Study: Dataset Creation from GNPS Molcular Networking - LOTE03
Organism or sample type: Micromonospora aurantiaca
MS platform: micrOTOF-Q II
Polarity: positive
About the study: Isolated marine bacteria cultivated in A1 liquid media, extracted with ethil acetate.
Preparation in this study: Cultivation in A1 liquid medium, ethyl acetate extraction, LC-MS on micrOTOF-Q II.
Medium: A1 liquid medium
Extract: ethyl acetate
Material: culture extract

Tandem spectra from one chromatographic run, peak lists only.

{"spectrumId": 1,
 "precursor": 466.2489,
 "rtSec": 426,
 "mz_array": [94.0667,103.0556,120.0799,130.0682,131.0715,133.0664,136.0654,153.1369,164.0206,181.1382,258.1206,259.1214,261.1186,278.1303,305.1290,306.1568,323.1653,336.1719,338.1959,378.1777,427.0861,464.2092],
 "intensity_array": [1109,2367,2153,9999,2025,1088,3645,1172,2600,1898,6523,3923,6098,1130,1109,1428,1493,1279,2856,1215,1130,2452]}

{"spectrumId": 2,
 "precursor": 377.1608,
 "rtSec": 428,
 "mz_array": [94.0536,120.0529,123.0634,124.0554,149.0659,216.0949,217.0826,269.0950,270.1032,271.1009,287.1045,288.1122,289.1147,290.1125,313.1079,317.1371,345.1330,346.1358,347.1348,375.1561,377.1610],
 "intensity_array": [65,79,80,66,70,394,67,503,369,86,84,953,307,62,73,196,5932,1135,90,87,9999]}

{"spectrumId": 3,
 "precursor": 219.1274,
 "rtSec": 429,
 "mz_array": [91.0512,93.0617,102.0448,103.0543,104.0553,105.0738,106.0714,113.0359,115.0537,116.0580,117.0623,118.0701,120.0817,121.0820,128.0639,129.0677,130.0672,131.0483,146.0993,147.1049,150.0803,174.1033],
 "intensity_array": [2025,195,367,9813,997,640,125,1120,341,164,456,147,9999,1039,942,117,735,141,481,132,144,129]}

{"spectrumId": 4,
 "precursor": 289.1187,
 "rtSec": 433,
 "mz_array": [93.0636,95.0305,96.0792,104.0510,105.0354,106.0675,107.0699,108.0486,120.0462,124.0670,127.0802,128.0555,134.0626,152.0717,154.1226,258.0687,270.0778,271.1493,272.1089,273.1642,274.2176,289.1180],
 "intensity_array": [822,702,2140,1182,702,4641,2020,908,1318,1421,719,788,9999,976,685,685,788,736,2329,839,770,3493]}

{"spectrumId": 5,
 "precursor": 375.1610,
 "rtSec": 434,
 "mz_array": [94.0623,95.0678,105.0672,110.0557,120.0805,122.0571,123.0684,134.0613,136.0755,137.0857,150.0538,164.0831,166.0948,216.0934,238.1083,269.0916,287.1046,288.1101,345.1317,346.1354,357.1662,375.1634],
 "intensity_array": [909,627,773,550,1404,585,960,824,811,1144,717,525,1255,606,1267,1395,8798,3427,9999,550,636,3440]}

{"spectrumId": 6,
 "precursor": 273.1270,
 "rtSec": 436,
 "mz_array": [79.0091,97.0105,100.0557,105.0431,106.0584,109.0198,115.0647,117.0694,121.0515,122.0932,123.0737,131.0910,134.0886,183.9393,255.2025,255.7866,256.1423,257.1012,258.1197,270.7951,271.0188,271.1286],
 "intensity_array": [1666,3460,5000,9999,8202,1794,3719,5513,5127,8202,5254,4228,897,6411,2050,1410,8074,9617,3076,1666,769,5254]}

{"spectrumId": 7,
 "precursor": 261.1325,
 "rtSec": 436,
 "mz_array": [86.0572,91.0516,93.0660,97.0361,98.0469,102.0485,103.0548,104.0586,105.0705,106.0667,113.0382,114.0566,115.0581,120.0825,121.0847,125.0721,126.0455,131.0531,153.0703,170.0756],
 "intensity_array": [194,380,159,177,527,106,4575,464,240,109,136,1636,137,9999,1004,116,314,249,110,320]}

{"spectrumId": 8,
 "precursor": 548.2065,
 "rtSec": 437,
 "mz_array": [91.0454,120.0808,141.0732,261.1254,284.1171,285.1228,286.0862,287.1377,287.7366,288.0930,289.1500,291.2404,309.1107,316.0457,328.1034,333.0499,334.0678,353.1451,356.0802,375.0835,407.3051,529.4088],
 "intensity_array": [1821,7319,1643,7035,3142,3750,2036,5893,2250,3928,2250,8930,3642,1999,3178,9999,3357,1643,3999,1857,1750,1857]}

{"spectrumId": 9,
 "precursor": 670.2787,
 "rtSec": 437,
 "mz_array": [86.0577,255.0964,261.1256,280.1060,298.1066,299.0765,301.1116,315.0481,317.0780,321.1355,339.1102,340.1037,341.0952,362.1220,381.1301,410.1718,410.6573,412.1688,412.6942,523.1907,581.2288,583.2110],
 "intensity_array": [1269,857,4760,9999,873,1682,1761,873,3332,1666,1618,2206,889,1285,2968,1777,1333,2396,1968,1301,825,1444]}

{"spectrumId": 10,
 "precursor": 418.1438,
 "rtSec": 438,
 "mz_array": [87.0540,105.0865,114.0408,120.0853,256.1189,261.1203,267.1031,271.1334,280.2322,303.1689,308.0983,315.0521,317.0423,320.0473,372.2059,378.0416,384.2085,385.1182,396.1292,402.2058,407.2913,416.1817],
 "intensity_array": [2849,2514,2514,4245,2514,6035,3073,2849,2571,4245,3127,3183,9999,3239,3127,2402,2402,3464,2737,2737,2905,3630]}

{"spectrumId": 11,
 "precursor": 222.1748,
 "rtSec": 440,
 "mz_array": [93.0522,94.0635,95.0588,96.0692,103.0503,106.0556,107.0645,108.0712,109.0734,112.0715,120.0776,121.0767,122.0865,123.0886,131.0690,133.0788,135.0962,139.0881,147.0867,163.1305,164.1295,180.1572],
 "intensity_array": [244,1474,1178,963,235,476,1535,427,264,392,273,7748,9999,1500,229,2815,342,1407,383,3691,638,235]}

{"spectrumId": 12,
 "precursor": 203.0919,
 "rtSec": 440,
 "mz_array": [84.9458,89.0382,94.0429,98.0148,102.0421,102.0962,103.0543,104.0541,107.0519,109.0461,115.0439,116.0525,117.0623,118.0662,119.0627,120.0596,123.0815,128.0460,130.0633,131.0865,143.0738,159.0938],
 "intensity_array": [1293,3198,2448,2448,4897,1904,8163,3198,1769,2788,952,5849,5986,3264,2109,2925,4558,2788,9999,2448,2993,1496]}

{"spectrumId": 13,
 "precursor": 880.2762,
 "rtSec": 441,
 "mz_array": [315.0546,316.0529,318.0484,333.0572,334.0680,356.0611,358.0597,361.0375,362.0469,397.0883,400.1077,402.0970,403.0926,428.1202,574.1399,575.1685,576.1683,612.1618,621.2192,638.1693,639.1935,640.1904],
 "intensity_array": [1910,1512,1936,9999,2413,2917,2121,7265,4030,1857,1592,1936,1750,1485,1592,3288,4030,2015,1910,1538,2863,2413]}

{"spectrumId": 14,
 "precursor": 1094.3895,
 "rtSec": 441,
 "mz_array": [316.0385,320.0500,333.0579,348.0455,356.0644,366.0650,389.0759,417.0984,483.1017,484.1140,531.1672,572.2745,575.1452,576.1289,592.1830,610.1752,834.2656,835.2623,836.2567,852.2751,853.3067,854.2538],
 "intensity_array": [2968,2210,4167,2274,1979,2527,3073,2231,4926,3115,2420,1705,3938,1831,1958,3095,6401,3051,2442,9999,4484,2546]}

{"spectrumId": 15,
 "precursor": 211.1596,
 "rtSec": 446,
 "mz_array": [91.0509,97.0548,98.0571,107.0515,108.0803,109.0138,110.0588,112.0307,114.0935,115.0575,119.0517,120.0509,125.0776,127.0868,136.0340,137.0677,138.1301,151.0823,153.0682,154.0788,164.0230,183.1521],
 "intensity_array": [5829,1137,7294,2031,2536,7109,2458,937,9999,6620,3532,1910,1411,1805,1116,1210,6464,4594,1074,2636,1648,1210]}

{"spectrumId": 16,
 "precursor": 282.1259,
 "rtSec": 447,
 "mz_array": [97.0758,107.0517,109.0818,112.1182,117.0661,119.0639,120.0653,121.1039,122.0309,125.0747,127.0806,130.0634,132.0519,136.0690,144.0391,262.0924,263.0902,264.0934,265.1150,266.0593,268.1172,280.1512],
 "intensity_array": [691,620,656,550,833,620,603,762,656,762,603,2695,514,638,585,9999,3989,1649,2127,5532,585,1507]}

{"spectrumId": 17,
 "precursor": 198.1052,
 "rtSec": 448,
 "mz_array": [91.0524,93.0664,94.0596,96.0578,102.0891,103.0526,104.0496,106.0868,107.0570,108.0737,109.0860,117.0637,118.0637,121.0804,122.0846,126.0452,128.9552,130.0628,140.0485,141.0788,151.1220,167.0653],
 "intensity_array": [4062,3823,2763,1604,1741,6962,9999,1296,4299,2355,3003,2389,7406,3379,1501,1911,1638,1672,1365,1365,1330,3276]}

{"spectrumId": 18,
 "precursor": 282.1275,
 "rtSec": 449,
 "mz_array": [104.0523,109.0159,111.0861,113.0418,114.0341,117.0562,121.0103,128.0561,129.0493,130.0698,132.0577,134.0622,144.0779,251.1003,254.1320,262.0999,263.1003,264.0874,265.1112,266.0596,267.2737,280.1567],
 "intensity_array": [2634,1641,1641,1450,1718,2978,1718,1527,1946,5419,1450,1374,1489,2481,1336,9580,8699,5037,2061,9999,1489,2366]}

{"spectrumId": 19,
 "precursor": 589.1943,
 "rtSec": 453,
 "mz_array": [287.1143,288.1201,300.1283,316.1439,326.1092,328.1581,329.0617,361.0375,370.1241,377.1704,379.0732,379.1285,382.1424,386.1081,397.0387,399.1164,493.2155,494.2205,514.2725,516.2538,520.2546,530.6588],
 "intensity_array": [3022,5659,9999,3242,5219,3571,3955,3735,3242,2856,2856,3515,3625,4450,3571,3132,8788,3132,2856,3515,3022,3132]}

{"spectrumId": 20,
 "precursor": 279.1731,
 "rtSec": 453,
 "mz_array": [91.0511,93.0302,99.0013,100.0751,103.0576,104.0507,105.0729,115.0696,117.0769,120.0808,121.0369,130.0667,136.0951,149.0303,218.0946,259.1012,261.0805,262.0881,263.1118,264.0799,277.1193,277.2381],
 "intensity_array": [2999,1515,1451,1290,9999,1515,1419,1451,1483,6968,2580,3901,1322,1581,1613,1515,1451,4449,1967,1354,2354,1387]}

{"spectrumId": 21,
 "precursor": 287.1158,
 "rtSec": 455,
 "mz_array": [94.0599,103.0539,104.0601,105.0671,106.0648,107.0779,118.0652,120.0391,128.0406,130.0727,132.0576,133.0180,145.0860,156.0860,172.0969,267.1141,268.1063,269.1384,270.1122,271.1074,285.1063,287.1147],
 "intensity_array": [303,673,537,438,327,195,1043,199,183,227,215,191,195,203,195,410,904,549,338,1457,287,9999]}

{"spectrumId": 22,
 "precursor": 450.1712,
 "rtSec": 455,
 "mz_array": [251.0976,261.1189,269.0964,270.1026,271.1057,274.1022,280.1285,282.0629,287.1044,288.1111,289.1119,303.1237,332.1092,350.1207,351.1396,352.1523,367.0712,431.1417,434.1851,435.1481,448.1700,450.1757],
 "intensity_array": [329,435,3337,1322,457,318,312,318,1608,9999,1647,363,418,1105,669,352,324,603,329,324,3020,742]}

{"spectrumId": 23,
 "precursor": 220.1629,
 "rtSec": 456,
 "mz_array": [89.0371,92.0526,94.0653,95.0597,98.0593,104.0553,105.0707,106.0618,107.0576,108.0705,115.0577,117.0567,118.0661,119.0571,120.0657,122.0403,123.1008,125.0705,133.0802,134.0936,135.0946,136.0948],
 "intensity_array": [343,313,245,840,993,319,349,632,4340,294,442,294,282,515,319,509,288,484,527,735,9999,1925]}

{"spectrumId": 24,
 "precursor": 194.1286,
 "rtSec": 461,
 "mz_array": [91.0517,92.0563,93.0673,94.0451,102.0474,103.0542,104.0573,121.0679,122.0697,138.0935],
 "intensity_array": [1357,157,616,141,371,3222,280,9999,1207,158]}

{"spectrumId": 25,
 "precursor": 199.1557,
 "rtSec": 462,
 "mz_array": [94.0108,95.0660,97.0370,98.0867,100.0738,101.0883,103.0668,106.9868,107.9549,108.0329,109.0532,110.1016,112.0693,113.0403,120.0379,125.9651,126.1279,127.1440,129.1052,154.1083,158.0824,169.9759],
 "intensity_array": [440,1498,1368,961,2231,586,879,668,716,472,1189,554,1302,945,440,554,9999,782,570,521,489,537]}

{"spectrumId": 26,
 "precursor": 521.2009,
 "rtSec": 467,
 "mz_array": [267.0833,277.1454,282.0712,285.0759,308.0935,309.0769,311.0720,312.1103,326.1344,327.1289,329.0935,330.1362,331.2047,352.0963,353.0820,383.1368,475.2090,491.2098,493.2171,494.2077,503.1686,516.2216],
 "intensity_array": [2032,936,890,1084,2112,1700,7284,1587,1210,1804,8241,3779,936,5170,947,833,1518,1335,9999,3357,856,1860]}

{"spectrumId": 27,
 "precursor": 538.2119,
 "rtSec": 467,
 "mz_array": [261.1166,267.0876,310.0634,311.0671,327.1085,328.0758,329.0775,343.1341,351.0961,352.0952,436.1500,446.1925,463.1425,464.1382,474.1963,475.1893,492.2235,493.2090,510.2238,511.2275,520.2053,538.2138],
 "intensity_array": [1612,3120,9999,3811,1478,5126,2370,1784,2398,1670,2246,2744,2832,2005,8695,2466,5200,2246,6181,1737,2505,9345]}

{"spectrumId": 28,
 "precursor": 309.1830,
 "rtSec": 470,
 "mz_array": [94.0640,95.0667,96.0810,98.0835,100.0730,102.0848,104.0535,110.1002,117.0607,118.0651,128.1086,129.0732,134.0769,146.1230,154.1203,164.0871,247.1388,261.1126,290.0986,291.1749,292.1710,307.1352],
 "intensity_array": [1113,1315,9999,2182,4970,3857,1720,6562,1676,1546,4697,1185,1473,4565,1199,1257,1214,1127,1127,1272,1604,1431]}

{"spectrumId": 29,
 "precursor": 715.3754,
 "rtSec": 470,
 "mz_array": [249.1051,267.1071,294.0496,295.0959,308.1276,309.1252,313.1073,314.1101,315.1067,331.1341,332.1325,336.1239,354.1314,377.1478,504.1066,505.2382,506.2397,507.2310,523.2408,524.2502,546.2608,547.2720],
 "intensity_array": [345,451,360,1836,631,340,5043,702,535,1039,375,3659,507,1158,370,9999,2824,545,1739,423,2829,624]}

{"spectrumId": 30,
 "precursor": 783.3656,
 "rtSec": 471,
 "mz_array": [269.0947,287.1029,305.1251,310.1219,311.1214,314.0960,328.1337,351.1512,352.1664,381.1019,495.2556,500.2766,501.2415,573.2241,574.2318,575.3080,591.2302,591.4721,592.2385,614.2454,615.2530,616.2353],
 "intensity_array": [2551,2256,1205,2372,948,1077,1769,1077,910,846,1346,923,897,9999,3628,871,3025,846,2167,5063,2243,897]}
